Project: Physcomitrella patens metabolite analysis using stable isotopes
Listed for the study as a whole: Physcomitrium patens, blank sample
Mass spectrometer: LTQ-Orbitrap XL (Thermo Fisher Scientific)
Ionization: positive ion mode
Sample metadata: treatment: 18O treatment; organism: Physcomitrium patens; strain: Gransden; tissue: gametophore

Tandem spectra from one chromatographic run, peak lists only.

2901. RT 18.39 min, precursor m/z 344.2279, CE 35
327.153  100

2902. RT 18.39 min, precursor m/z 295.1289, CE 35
120.067  21
166.102  100
278.130  8

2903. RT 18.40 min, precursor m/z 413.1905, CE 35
125.100  6
127.079  5
145.128  39
147.144  40
165.148  22
333.188  11
374.909  12
376.904  21
392.963  10
394.968  100
403.885  7

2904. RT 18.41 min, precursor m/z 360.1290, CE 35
163.093  65
180.093  7
181.131  100
197.933  7
297.218  4
300.286  6
301.236  10
314.053  5
319.073  6
325.066  14
339.985  5
342.107  21
342.712  6
351.328  5

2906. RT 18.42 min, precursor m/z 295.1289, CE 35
120.102  24
166.072  100
167.188  9
278.194  8

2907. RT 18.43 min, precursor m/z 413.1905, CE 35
125.132  4
127.163  5
145.135  40
147.132  40
165.075  21
333.228  9
374.959  15
376.990  20
392.868  12
394.964  100

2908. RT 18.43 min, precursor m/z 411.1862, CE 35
125.138  6
145.111  82
163.028  21
248.932  5
331.182  13
357.114  4
374.906  29
392.906  100

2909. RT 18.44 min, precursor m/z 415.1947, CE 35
127.168  8
147.089  76
165.042  4
167.184  21
335.185  13
353.240  4
359.171  6
376.456  6
377.126  27
379.081  12
394.803  28
396.309  9
397.069  100

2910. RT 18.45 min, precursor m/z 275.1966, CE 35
100.075  100
170.107  15
229.213  21
231.150  14

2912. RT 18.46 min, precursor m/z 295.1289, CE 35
120.089  23
166.101  100
167.142  9
278.160  8

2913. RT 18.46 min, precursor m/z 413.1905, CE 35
125.080  4
127.114  7
145.060  47
147.126  36
165.032  24
333.221  14
375.120  9
377.081  21
392.993  10
394.965  100

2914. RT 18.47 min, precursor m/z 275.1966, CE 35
100.027  100
170.169  15
229.216  21
231.243  14

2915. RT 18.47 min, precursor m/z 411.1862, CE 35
127.118  5
145.085  80
163.101  25
249.019  4
331.144  10
357.090  5
374.434  5
375.117  29
392.262  8
392.994  100

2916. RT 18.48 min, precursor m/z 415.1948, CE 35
127.087  6
145.164  14
147.176  85
165.169  9
167.148  25
335.315  11
353.118  4
359.157  7
377.032  29
379.189  17
394.171  6
394.933  25
396.399  18
397.092  100

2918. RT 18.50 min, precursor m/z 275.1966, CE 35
100.055  100
170.121  16
229.184  18
231.271  14

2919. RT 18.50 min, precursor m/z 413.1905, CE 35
125.153  5
145.146  52
147.148  42
165.027  32
333.122  15
374.921  17
376.360  6
377.054  22
392.886  17
394.443  21
395.054  100

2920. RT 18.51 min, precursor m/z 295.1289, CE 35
120.050  21
166.076  100
278.179  8

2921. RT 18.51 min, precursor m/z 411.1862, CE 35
127.152  6
145.114  86
163.131  30
248.956  4
331.237  9
357.058  5
367.127  4
374.973  37
392.416  16
393.047  100

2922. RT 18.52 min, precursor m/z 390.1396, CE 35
127.072  8
149.067  35
173.131  12
189.081  76
191.088  96
215.056  27
230.261  6
231.097  14
233.105  100
248.037  20
249.072  9
266.067  21
301.010  41
318.391  8
319.076  69
336.929  87
354.370  6
355.027  34

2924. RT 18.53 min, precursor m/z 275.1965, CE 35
100.051  100
101.074  5
170.078  16
229.231  18
231.177  11

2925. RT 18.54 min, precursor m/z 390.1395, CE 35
121.124  4
126.940  8
149.166  38
167.053  5
173.173  13
189.091  75
191.107  100
215.104  26
231.093  13
233.142  97
248.071  20
249.039  7
266.049  21
300.978  40
318.954  77
336.925  93
354.369  7
354.991  37

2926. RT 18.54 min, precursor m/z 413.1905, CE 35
125.146  5
145.164  41
147.089  37
165.039  29
333.291  11
359.013  6
375.152  11
376.393  4
377.022  24
392.832  12
394.982  100

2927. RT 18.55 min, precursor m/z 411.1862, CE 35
125.040  8
127.142  6
145.091  74
163.089  27
331.110  10
357.110  5
367.004  9
374.993  29
393.025  100

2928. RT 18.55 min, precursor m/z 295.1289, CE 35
120.093  21
166.095  100
277.098  4
278.197  9

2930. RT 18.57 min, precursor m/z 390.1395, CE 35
127.107  8
149.167  38
173.090  12
189.084  82
191.101  90
215.084  30
231.066  17
233.108  100
234.164  8
248.132  21
249.052  10
266.049  23
301.039  37
319.046  68
336.983  97
338.114  7
354.867  43
379.811  8

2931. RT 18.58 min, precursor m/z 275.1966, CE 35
100.051  100
170.187  15
229.248  22
231.190  13
258.236  6

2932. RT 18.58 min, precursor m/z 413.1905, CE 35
127.153  6
145.155  43
147.085  42
164.978  27
333.112  14
351.080  5
374.821  7
377.057  31
392.315  4
393.081  10
394.961  100
403.950  8

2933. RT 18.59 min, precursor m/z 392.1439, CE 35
149.064  78
151.060  34
167.142  18
189.072  66
191.072  28
193.127  93
217.068  33
230.869  18
235.144  100
248.201  19
266.188  26
278.948  27
303.121  45
321.182  58
338.231  23
339.125  78
356.413  19
357.129  25

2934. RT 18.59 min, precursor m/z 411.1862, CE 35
125.039  5
127.153  5
145.028  58
163.034  33
331.168  15
348.905  5
356.947  5
367.230  7
375.153  39
393.022  100

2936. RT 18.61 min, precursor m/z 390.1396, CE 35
149.084  40
173.129  12
189.074  68
191.096  91
215.081  25
231.017  15
233.117  100
234.198  11
248.078  15
266.039  25
300.984  47
318.890  76
336.923  95
338.006  10
354.338  9
354.959  36
371.954  9
379.684  17

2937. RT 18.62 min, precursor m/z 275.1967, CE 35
100.041  100
154.098  9
170.190  20
212.145  4
229.242  25
230.168  4
231.257  14
257.219  5
258.177  17

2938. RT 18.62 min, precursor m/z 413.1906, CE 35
125.006  6
147.153  37
165.082  30
249.090  5
333.132  19
375.075  14
376.416  6
377.104  27
393.070  5
395.117  100
403.817  11

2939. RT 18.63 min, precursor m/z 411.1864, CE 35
125.147  9
145.138  100
163.090  40
184.021  4
248.792  8
306.797  4
324.370  5
331.286  19
346.766  5
348.982  8
356.886  11
365.092  8
366.862  12
369.769  6
374.950  55
393.130  89
401.323  11
402.406  12

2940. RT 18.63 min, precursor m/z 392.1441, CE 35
149.083  100
150.129  18
151.121  23
167.116  18
168.090  10
189.041  35
191.232  17
193.089  52
217.190  19
235.162  49
278.918  29
280.066  11
303.091  15
320.945  32
339.013  58
356.689  28
374.049  14
382.862  20

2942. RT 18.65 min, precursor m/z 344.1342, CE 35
147.070  71
148.105  5
165.047  100
166.086  8
180.067  11
181.937  11
309.008  15
325.031  4
327.168  15

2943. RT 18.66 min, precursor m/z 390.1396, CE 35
126.999  9
149.097  36
173.142  8
189.106  55
191.105  83
215.114  22
233.046  84
248.195  15
249.069  10
265.972  16
301.101  29
318.936  85
337.016  99
355.012  30
372.150  32
379.915  28
380.840  100
381.716  12

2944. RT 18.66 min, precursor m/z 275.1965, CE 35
100.040  100
154.168  6
170.221  15
203.128  5
229.167  26
231.210  16
257.155  15
258.259  9

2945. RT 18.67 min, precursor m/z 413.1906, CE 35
145.171  23
147.131  36
271.045  21
272.239  29
274.160  9
298.156  18
333.123  13
354.416  10
367.065  12
368.006  19
374.930  17
376.204  10
377.072  36
392.282  9
393.102  12
394.485  33
395.139  100
403.727  12

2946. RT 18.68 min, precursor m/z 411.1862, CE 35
145.159  36
163.127  17
252.241  4
268.910  16
270.101  30
271.209  39
272.150  40
322.976  5
331.085  12
365.166  12
366.122  8
367.131  5
375.075  32
384.755  4
389.006  4
392.422  15
393.063  100
401.949  9

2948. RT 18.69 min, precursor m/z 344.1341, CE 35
147.087  64
165.077  100
166.193  5
180.047  10
181.934  8
308.967  17
327.086  5

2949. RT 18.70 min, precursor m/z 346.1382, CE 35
147.107  11
149.152  58
165.041  17
167.045  100
180.095  9
184.042  8
311.130  17

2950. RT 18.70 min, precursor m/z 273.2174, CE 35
98.111  7
116.152  30
118.115  38
168.188  41
186.083  100
196.168  4
214.268  14
227.247  32
232.025  7
245.266  5
255.095  34

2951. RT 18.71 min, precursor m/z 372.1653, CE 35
117.156  22
147.120  16
227.185  42
255.247  22
259.115  12
259.985  10
303.220  10
311.378  18
312.302  100
313.290  15
327.222  43
336.155  14
348.784  20
349.671  12
354.122  45
356.189  41
362.802  92
363.660  50

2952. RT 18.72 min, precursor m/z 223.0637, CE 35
207.088  100
209.130  12

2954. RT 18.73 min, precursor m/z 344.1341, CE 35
147.066  70
148.135  5
165.058  100
166.116  8
180.101  11
181.948  10
308.872  16
327.223  6

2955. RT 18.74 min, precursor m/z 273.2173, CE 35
116.138  21
118.096  34
168.172  46
186.100  100
214.247  21
232.085  8
254.985  26
255.986  6

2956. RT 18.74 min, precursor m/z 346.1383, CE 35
147.168  11
149.065  65
165.087  17
167.116  100
180.100  11
184.093  9
310.938  29
328.212  8

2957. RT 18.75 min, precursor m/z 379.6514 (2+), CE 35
309.505  6
310.218  7
318.533  15
319.280  20
365.579  4
369.647  15
370.614  100

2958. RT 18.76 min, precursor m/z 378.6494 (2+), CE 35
309.216  10
318.288  23
355.876  5
369.791  100

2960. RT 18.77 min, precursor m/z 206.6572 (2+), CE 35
126.094  19
130.105  100
131.064  11
173.254  6
224.222  70
225.242  10
240.218  9
341.265  5

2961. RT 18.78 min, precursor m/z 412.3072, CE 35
283.268  74
325.347  21
353.241  100

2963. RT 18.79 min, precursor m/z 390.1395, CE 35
126.980  10
149.094  31
189.115  57
191.180  73
215.075  24
230.936  14
233.128  91
248.160  28
266.105  30
301.112  35
318.163  11
319.076  58
336.988  81
354.886  26
372.273  22
380.081  39
380.853  100
381.761  12

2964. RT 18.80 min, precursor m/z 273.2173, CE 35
116.097  35
118.079  39
149.120  4
186.187  77
193.006  6
197.150  5
213.109  10
214.222  25
217.175  10
227.248  43
228.177  8
229.112  10
231.283  5
231.982  45
233.097  4
249.830  8
255.124  100
256.025  26

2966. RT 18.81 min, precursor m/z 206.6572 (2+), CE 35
126.146  20
130.077  100
131.178  10
173.187  7
224.220  66
225.291  10
240.255  9
341.232  6

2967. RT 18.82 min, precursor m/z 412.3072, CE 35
283.205  74
325.283  22
353.262  100

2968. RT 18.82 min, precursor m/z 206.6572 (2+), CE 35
126.213  20
130.121  100
131.070  9
173.186  8
224.176  71
225.241  10
240.204  9
341.277  6

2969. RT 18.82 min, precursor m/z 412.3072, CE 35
283.216  36
284.219  60
325.307  7
326.311  20
353.209  22
354.286  100

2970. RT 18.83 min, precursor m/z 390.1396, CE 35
149.097  12
189.080  20
191.076  31
215.044  8
231.107  6
233.065  25
248.096  7
265.960  7
301.127  12
318.289  11
319.171  18
336.915  24
355.038  8
366.739  6
371.990  12
379.816  12
380.878  100
381.796  10

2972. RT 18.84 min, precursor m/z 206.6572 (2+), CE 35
126.169  18
130.043  100
131.062  11
173.138  9
224.184  68
225.227  11
240.208  9
341.266  8

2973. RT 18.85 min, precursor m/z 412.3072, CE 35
283.178  78
325.315  21
353.225  100

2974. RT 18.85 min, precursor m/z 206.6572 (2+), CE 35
126.112  16
130.069  100
131.128  8
173.206  6
224.218  72
225.244  10
240.200  9
341.275  7

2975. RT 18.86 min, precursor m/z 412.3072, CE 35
283.247  33
284.212  65
325.346  6
326.398  22
353.431  29
354.297  100

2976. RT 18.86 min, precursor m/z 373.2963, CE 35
244.172  58
286.255  16
314.221  100

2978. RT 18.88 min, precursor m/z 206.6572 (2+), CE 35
126.150  18
130.045  100
131.099  10
173.299  6
224.230  67
225.196  8
240.236  8
341.319  6

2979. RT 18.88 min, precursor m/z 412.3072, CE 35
283.209  79
325.365  22
353.239  100

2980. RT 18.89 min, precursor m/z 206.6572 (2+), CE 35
126.141  17
130.108  100
131.148  9
173.193  7
224.184  67
225.226  11
240.192  7
341.289  7

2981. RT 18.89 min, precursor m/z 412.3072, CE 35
283.225  38
284.219  61
325.365  8
326.307  20
353.235  26
354.274  100

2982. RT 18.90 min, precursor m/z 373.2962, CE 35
244.205  61
286.253  20
312.194  6
313.714  19
314.320  100
363.830  18

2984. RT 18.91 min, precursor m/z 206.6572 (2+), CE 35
126.163  20
130.082  100
131.095  10
173.274  6
224.219  66
225.182  11
240.207  9
341.390  7

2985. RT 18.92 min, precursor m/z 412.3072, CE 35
283.218  80
325.402  22
353.235  100

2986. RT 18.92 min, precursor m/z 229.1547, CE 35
100.089  49
183.122  9
212.118  100

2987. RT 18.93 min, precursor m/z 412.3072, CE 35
283.211  32
284.282  62
326.356  20
353.393  25
354.297  100
377.162  6
395.099  11

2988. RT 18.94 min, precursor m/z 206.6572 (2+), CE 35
126.104  19
130.072  100
131.078  10
173.131  6
224.220  69
225.297  10
240.127  9
341.281  6

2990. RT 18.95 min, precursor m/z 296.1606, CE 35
162.139  100
163.198  10
278.230  17
